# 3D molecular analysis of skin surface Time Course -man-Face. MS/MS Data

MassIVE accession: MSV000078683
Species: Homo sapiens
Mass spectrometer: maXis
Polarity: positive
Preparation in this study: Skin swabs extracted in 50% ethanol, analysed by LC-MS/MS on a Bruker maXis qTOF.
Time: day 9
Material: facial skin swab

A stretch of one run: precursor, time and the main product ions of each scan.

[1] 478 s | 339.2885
109.101  66; 122.056  9; 139.108  41
149.130  52; 225.018  64; 249.122  52
259.863  48; 263.149  10; 301.153  47
305.252  53; 317.179  95; 321.315  78
322.243  55; 337.101  100; 339.286  64

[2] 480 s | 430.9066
93.100  25; 104.967  28; 136.919  28
226.949  100; 227.972  29; 246.859  32
285.242  34; 312.293  28; 341.142  29
359.294  27; 361.168  25; 362.934  29
366.125  30; 371.163  25; 391.360  25
428.233  37; 428.365  28; 429.290  30

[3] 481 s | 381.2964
90.982  4; 130.995  5; 139.049  5
145.941  4; 171.142  6; 226.954  6
242.928  5; 274.976  5; 286.191  4
316.223  4; 331.285  4; 338.344  4
340.157  4; 364.290  4; 379.141  4
379.176  5; 379.215  5; 381.300  100

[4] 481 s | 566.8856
158.963  26; 173.132  36; 207.106  24
207.140  28; 226.952  100; 294.948  25
299.208  34; 337.114  33; 362.927  43
363.889  29; 430.920  65; 522.391  24
533.374  35; 547.042  23; 563.392  29
563.463  28; 564.342  26; 565.383  25

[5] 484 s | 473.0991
116.052  30; 116.078  21; 133.108  14
142.124  16; 157.061  17; 172.117  17
270.984  15; 284.013  17; 285.989  19
303.804  19; 339.863  15; 406.297  18
413.262  17; 429.676  21; 471.108  100
471.248  26; 471.345  35; 473.101  86

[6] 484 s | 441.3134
104.106  40; 122.975  27; 219.883  27
264.970  31; 288.925  36; 339.104  21
371.158  26; 371.184  35; 372.163  23
372.247  26; 373.142  33; 380.153  33
380.196  26; 387.119  21; 417.758  23
439.250  23; 439.526  29; 441.313  100

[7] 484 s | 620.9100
221.026  44; 263.116  45; 281.136  52
320.185  66; 336.952  49; 347.123  56
473.238  58; 484.676  41; 509.268  44
532.892  38; 554.883  66; 556.877  48
584.384  46; 608.522  51; 617.421  100
618.702  48; 619.377  42; 620.912  100

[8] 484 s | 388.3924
108.145  14; 132.968  28; 141.885  21
149.023  36; 165.124  38; 226.136  31
252.991  22; 267.711  12; 296.326  21
320.697  3; 363.942  21; 368.291  23
376.248  25; 386.258  29; 386.309  23
388.395  100

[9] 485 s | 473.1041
172.113  22; 204.086  11; 221.186  16
255.314  14; 268.027  11; 270.981  8
280.179  12; 285.010  11; 285.161  11
298.083  9; 408.961  9; 450.374  8
457.081  13; 459.275  9; 471.105  100
471.295  11; 471.333  10; 473.104  64

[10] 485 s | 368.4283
208.233  13; 244.946  7; 252.884  12
275.032  11; 301.135  6; 301.194  10
301.225  19; 329.118  15; 330.253  9
341.230  8; 350.166  12; 366.292  10
368.423  100

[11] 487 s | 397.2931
116.856  15; 287.192  21; 317.162  24
325.141  23; 325.295  21; 329.230  31
356.358  35; 357.139  30; 360.337  19
372.213  23; 376.260  28; 392.862  18
395.213  32; 395.245  15; 395.314  29
397.293  100

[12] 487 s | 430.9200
77.934  18; 158.963  19; 164.986  23
172.973  12; 197.812  16; 204.966  16
226.952  100; 247.870  27; 264.119  6
311.291  16; 314.252  19; 343.248  27
362.929  19; 371.158  8; 410.299  12
411.328  14; 429.234  19; 429.302  18

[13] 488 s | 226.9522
90.976  26; 99.943  26; 116.972  25
129.963  16; 149.006  21; 158.964  100
161.971  19; 175.147  11; 182.893  18
186.089  27; 188.106  21; 207.224  18
209.154  23; 223.752  22; 225.150  25
226.952  18

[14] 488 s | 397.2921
106.067  15; 107.971  14; 139.007  14
180.180  11; 226.990  17; 263.114  19
279.268  15; 285.182  14; 329.245  14
331.941  19; 353.292  12; 354.891  10
355.150  14; 359.201  23; 391.436  14
394.363  14; 395.241  10; 397.298  100

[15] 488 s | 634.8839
119.046  35; 158.961  33; 226.958  39
304.777  32; 320.888  32; 327.215  32
361.914  29; 362.914  47; 420.922  32
430.916  100; 498.895  29; 499.164  38
552.252  32; 560.882  33; 598.887  28
612.723  29; 617.714  38; 619.105  33

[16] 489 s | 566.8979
90.978  45; 158.962  29; 161.080  22
226.944  59; 230.893  24; 235.128  34
294.947  28; 337.264  26; 362.928  100
367.177  26; 430.922  64; 455.211  39
529.653  25; 532.878  26; 544.347  36
563.354  37; 563.389  49; 564.829  26

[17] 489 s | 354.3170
99.065  46; 195.209  15; 226.202  19
266.953  12; 285.182  19; 287.189  24
288.918  17; 295.275  29; 310.119  18
313.285  16; 315.095  27; 321.233  30
331.310  47; 332.289  28; 332.322  25
352.188  23; 352.222  9; 354.317  100

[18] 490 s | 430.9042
149.023  30; 158.968  30; 213.076  4
226.951  100; 294.876  24; 295.074  11
311.291  18; 312.293  35; 320.859  33
362.948  22; 388.444  23; 411.396  32
429.117  43; 429.326  31

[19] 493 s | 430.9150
150.028  14; 158.960  19; 217.085  16
226.950  100; 228.958  15; 295.193  12
311.297  27; 341.222  13; 389.260  12
400.293  20; 428.237  16; 428.352  15
428.381  13; 429.148  16; 429.238  14
429.318  18; 429.362  13; 430.920  17

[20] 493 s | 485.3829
108.035  13; 216.921  14; 239.149  18
255.890  12; 273.013  14; 294.172  12
300.145  19; 303.197  23; 328.133  24
351.199  16; 365.127  17; 383.147  16
404.069  19; 442.041  13; 453.738  15
460.436  23; 482.304  15; 485.385  100

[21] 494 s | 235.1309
98.118  14; 161.141  75; 174.139  100
185.946  11; 230.863  43

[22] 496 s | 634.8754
158.965  60; 226.952  46; 259.103  29
308.163  42; 356.895  27; 362.923  64
388.374  27; 430.914  100; 432.925  27
498.912  34; 524.854  27; 570.867  31
598.403  29; 606.908  34; 611.329  43
628.768  28; 632.445  49; 633.151  32

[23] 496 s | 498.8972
210.113  21; 226.951  100; 294.930  22
362.927  49; 417.230  15; 428.204  19
429.292  20; 430.912  16; 439.322  18
441.013  27; 456.150  15; 457.209  22
495.697  20; 496.104  14; 496.264  19
496.333  21; 496.823  31; 497.329  19

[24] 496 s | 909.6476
158.960  34; 220.926  31; 226.954  81
228.772  40; 362.929  32; 430.932  48
438.196  38; 441.142  40; 498.905  52
522.463  38; 634.883  100; 702.869  61
770.867  51; 839.577  49; 876.650  40
893.240  37; 907.585  35; 909.635  33

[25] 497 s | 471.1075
116.052  16; 138.871  10; 172.113  36
226.958  10; 244.915  10; 268.031  11
270.968  10; 286.040  14; 305.990  9
340.664  8; 358.020  9; 379.940  9
434.193  10; 449.910  9; 457.669  9
469.380  17; 469.513  9; 471.102  100

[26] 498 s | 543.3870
132.991  50; 178.123  46; 288.928  35
321.922  36; 380.277  54; 473.909  37
492.295  44; 498.879  41; 501.305  42
510.846  47; 523.228  37; 525.032  35
540.352  49; 540.532  42; 540.791  38
540.861  39; 541.389  37; 543.381  100

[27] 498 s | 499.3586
119.078  20; 158.058  25; 162.942  26
183.211  26; 192.935  22; 226.953  95
227.957  23; 256.808  23; 257.108  26
276.315  25; 294.940  30; 334.175  22
430.911  44; 496.330  39; 496.379  22
496.837  31; 497.330  38; 499.362  100

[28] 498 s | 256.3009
135.116  23; 156.854  9; 188.983  6
232.050  19; 233.054  21; 256.300  100

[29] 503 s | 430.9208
172.115  21; 226.852  21; 226.897  35
226.950  100; 227.074  19; 227.954  23
228.083  25; 242.064  32; 254.120  28
294.930  20; 311.305  43; 362.932  26
374.100  21; 423.702  19; 428.233  28
428.291  21; 429.255  33; 430.927  26

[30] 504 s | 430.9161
116.055  27; 158.968  20; 226.953  100
227.071  23; 227.957  28; 240.046  21
294.930  22; 311.158  24; 311.290  29
312.310  25; 362.916  20; 409.216  21
426.283  30; 428.234  32; 428.383  22
429.251  32; 429.317  20; 429.346  39

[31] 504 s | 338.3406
129.057  15; 134.998  26; 202.996  20
271.125  17; 301.806  12; 303.055  13
321.301  8; 321.333  5; 322.322  14
336.190  23; 336.726  18; 338.338  100

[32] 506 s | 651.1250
269.868  17; 312.328  15; 341.245  16
379.909  16; 481.154  19; 562.353  20
566.917  17; 605.399  17; 620.397  18
620.442  22; 636.583  21; 639.937  23
647.780  32; 648.478  20; 648.910  16
649.128  100; 649.286  18; 649.524  17

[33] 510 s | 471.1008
116.053  9; 117.058  13; 128.147  8
172.112  12; 200.957  10; 261.007  8
281.904  7; 289.152  8; 307.786  7
310.197  8; 375.827  7; 395.154  7
441.812  6; 469.255  9; 469.348  11
469.364  7; 469.383  7; 471.104  100

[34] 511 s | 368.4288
159.111  14; 161.096  12; 184.890  7
234.986  1; 299.157  8; 302.228  11
319.880  9; 320.863  6; 324.191  8
339.244  4; 340.128  6; 349.962  14
364.011  11; 368.426  100

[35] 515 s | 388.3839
163.105  87; 219.853  47; 241.838  89
242.249  87; 261.180  62; 277.189  69
291.089  11; 296.337  100; 329.201  51
351.057  67; 356.110  27; 381.400  38
386.290  49

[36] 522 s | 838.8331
158.964  17; 226.957  43; 243.944  19
288.925  16; 430.915  76; 498.900  16
499.889  16; 499.947  18; 566.895  100
567.889  21; 634.871  31; 702.865  63
770.841  24; 771.863  20; 809.098  17
818.529  17; 835.620  18; 836.063  44

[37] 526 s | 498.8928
108.885  4; 158.965  9; 225.125  5
226.952  100; 228.952  4; 294.931  5
362.924  12; 363.215  6; 363.763  5
364.401  4; 383.178  9; 430.924  14
452.356  7; 454.845  6; 457.118  8
457.153  6; 496.331  7; 496.806  7

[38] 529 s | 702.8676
126.029  20; 158.963  22; 226.950  100
294.934  15; 362.919  24; 363.919  15
367.184  14; 421.223  15; 430.912  52
498.496  19; 498.903  31; 566.892  34
567.983  17; 568.852  14; 655.100  21
661.447  15; 698.826  19; 699.495  17

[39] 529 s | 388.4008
111.880  12; 149.023  84; 189.019  61
206.905  78; 207.957  78; 211.048  59
211.812  10; 266.167  10; 286.228  80
296.340  45; 301.211  100; 349.169  39
351.389  39; 352.965  73; 353.324  43
386.184  71; 386.297  78

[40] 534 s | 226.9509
102.947  43; 114.938  35; 157.079  27
158.967  100; 169.091  57; 209.113  27
218.760  5; 225.105  18; 225.134  31

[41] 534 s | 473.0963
119.056  10; 172.121  18; 174.113  9
221.118  7; 226.952  7; 286.044  8
288.022  10; 311.249  11; 341.822  9
369.143  7; 400.182  10; 437.300  8
441.685  8; 469.771  11; 470.984  11
471.106  100; 471.334  9; 473.103  60

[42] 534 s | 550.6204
261.022  17; 286.939  12; 298.345  25
300.231  12; 380.192  13; 450.695  12
487.097  13; 503.361  12; 509.991  15
518.861  15; 526.309  14; 529.332  13
531.069  17; 547.309  12; 547.523  16
548.333  13; 548.380  13; 550.625  100

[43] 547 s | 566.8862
158.967  45; 162.940  19; 183.988  23
226.951  97; 226.984  25; 228.017  21
267.210  22; 294.936  43; 309.335  21
362.928  100; 403.162  24; 430.918  41
432.925  19; 496.353  19; 498.902  20
530.286  26; 563.350  22; 565.381  21

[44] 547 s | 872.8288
158.962  43; 218.031  31; 226.953  100
239.236  30; 242.926  33; 321.245  29
362.920  47; 413.276  31; 486.102  38
512.549  29; 566.883  38; 604.787  32
623.540  35; 735.177  32; 807.023  32
837.094  30; 843.591  33; 851.762  34

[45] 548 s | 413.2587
120.132  100; 191.137  12; 193.043  92
220.805  66; 226.948  78; 301.132  76
302.035  58; 302.215  74; 345.239  40
359.778  52; 372.159  78; 393.703  58
406.747  62; 409.658  30; 410.460  46
411.312  80

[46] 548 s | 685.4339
135.000  17; 179.968  21; 226.947  21
263.033  20; 285.021  22; 345.072  22
352.898  18; 584.861  25; 642.376  20
648.353  28; 650.412  23; 664.102  37
668.402  17; 682.648  17; 683.430  29
683.553  19; 683.605  21; 685.435  100

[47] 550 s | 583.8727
75.917  100; 171.796  75; 226.953  93
242.937  85; 283.259  71; 294.950  64
357.260  76; 362.928  71; 415.304  75
446.866  65; 517.380  69; 519.229  76
540.032  80; 541.388  89; 543.803  67
548.324  78; 581.284  73; 582.360  80

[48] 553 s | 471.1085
105.995  14; 116.050  16; 118.987  17
149.928  19; 158.968  14; 172.119  16
181.188  15; 200.948  18; 204.081  14
272.770  24; 286.034  16; 287.891  16
333.186  15; 397.150  16; 398.166  17
432.304  14; 469.336  16; 471.108  100

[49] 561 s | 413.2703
239.978  49; 245.051  49; 278.120  25
286.106  33; 299.190  44; 301.163  27
317.176  42; 345.145  52; 345.252  49
348.961  27; 371.160  49; 371.203  10
410.254  66; 411.238  100; 411.300  52

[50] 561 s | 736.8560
90.976  31; 158.962  37; 175.039  36
217.088  39; 226.950  100; 228.152  49
362.926  35; 406.963  41; 436.181  32
464.206  33; 465.201  34; 629.866  32
634.861  37; 665.481  35; 702.850  36
733.549  40; 734.557  41; 734.775  40

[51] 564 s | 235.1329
105.020  11; 208.130  37; 233.118  31
235.132  100

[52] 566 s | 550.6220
137.078  20; 229.076  29; 296.327  22
297.328  28; 298.347  68; 313.187  20
353.171  20; 366.906  22; 413.279  23
430.910  28; 452.705  30; 481.264  28
493.121  19; 515.716  30; 529.997  27
548.474  22; 548.996  30; 550.630  100

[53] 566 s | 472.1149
116.055  50; 134.984  81; 172.120  60
186.021  71; 226.957  54; 249.883  57
286.030  67; 360.333  59; 362.891  56
363.100  59; 373.227  51; 395.181  47
405.331  67; 406.293  59; 407.147  63
451.456  74; 455.164  53; 472.112  100

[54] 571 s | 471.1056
116.051  26; 133.980  12; 160.177  8
173.122  15; 200.954  12; 226.951  12
286.038  9; 287.057  9; 319.300  12
371.158  11; 401.183  8; 405.957  10
447.898  10; 457.197  8; 468.290  11
469.199  9; 469.331  10; 471.103  100

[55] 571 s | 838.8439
158.965  29; 184.079  20; 226.951  100
237.218  17; 430.907  40; 498.906  30
548.074  17; 566.886  66; 590.072  15
634.507  17; 634.869  26; 702.862  48
703.870  16; 773.067  18; 776.796  18
818.843  17; 825.777  18; 830.893  16

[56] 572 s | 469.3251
113.140  82; 117.061  87; 172.123  100
200.951  78; 226.940  70; 239.128  69
284.017  60; 294.237  58; 315.767  55
357.155  84; 358.021  79; 358.891  58
360.307  67; 428.172  55; 466.328  78
466.822  79; 467.307  82; 467.360  61

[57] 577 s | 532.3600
226.951  49; 335.351  31; 362.916  27
399.203  23; 430.914  22; 454.901  25
467.131  32; 492.074  23; 497.324  22
502.879  22; 509.884  28; 512.102  28
529.315  24; 529.388  22; 529.506  33
529.978  36; 530.533  29; 532.362  100

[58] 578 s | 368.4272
91.924  1; 172.115  6; 234.043  3
268.268  5; 272.155  1; 287.698  10
299.187  11; 301.211  9; 329.256  9
330.289  6; 332.035  1; 341.226  8
365.291  8; 366.212  9; 368.423  100

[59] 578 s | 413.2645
170.045  24; 238.294  29; 277.179  20
301.125  31; 301.153  15; 332.779  17
345.231  28; 350.893  9; 371.160  71
372.170  17; 373.216  19; 387.394  33
410.758  25; 411.304  27; 413.268  100

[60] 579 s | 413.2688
107.965  15; 117.990  18; 207.026  18
220.935  20; 226.951  18; 228.266  23
235.140  16; 275.746  19; 288.922  17
301.212  18; 302.138  17; 371.160  24
372.163  40; 408.688  16; 410.452  21
411.301  31; 411.344  17; 413.267  100

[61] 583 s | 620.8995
135.000  68; 216.924  70; 226.955  72
270.981  77; 281.286  67; 311.878  72
339.167  78; 439.075  68; 475.106  77
498.883  83; 506.433  75; 553.379  80
584.399  72; 601.282  67; 603.984  88
618.267  100; 618.433  72; 618.619  78

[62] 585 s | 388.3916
91.056  10; 101.062  19; 167.032  15
212.828  6; 236.075  8; 244.096  9
251.168  15; 280.179  3; 296.142  12
296.330  16; 296.957  8; 347.951  15
362.069  16; 384.825  10; 386.188  11
386.220  15; 386.302  23; 388.394  100

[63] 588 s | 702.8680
157.958  12; 158.923  11; 158.963  14
194.076  11; 216.932  14; 226.951  46
294.946  12; 350.364  14; 362.926  57
430.915  100; 431.069  13; 498.902  22
499.909  12; 566.886  44; 634.860  13
698.968  12; 700.653  14; 700.937  12

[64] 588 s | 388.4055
92.060  73; 229.778  12; 290.124  58
296.337  92; 297.338  63; 298.262  21
381.182  29; 385.176  73; 386.248  88
386.339  100

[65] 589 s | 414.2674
154.802  58; 282.145  35; 301.142  68
301.218  47; 313.222  41; 313.994  31
329.317  55; 345.142  39; 345.234  34
371.153  76; 371.994  34; 372.178  53
373.250  46; 389.190  50; 392.795  45
409.029  27; 412.316  46; 414.271  100

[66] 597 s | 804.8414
158.964  68; 226.953  100; 230.932  34
242.206  40; 290.110  45; 320.898  34
341.061  34; 362.938  42; 363.931  37
413.268  59; 466.327  36; 498.915  37
634.875  37; 635.877  36; 740.458  41
770.851  46; 779.843  42; 801.691  62
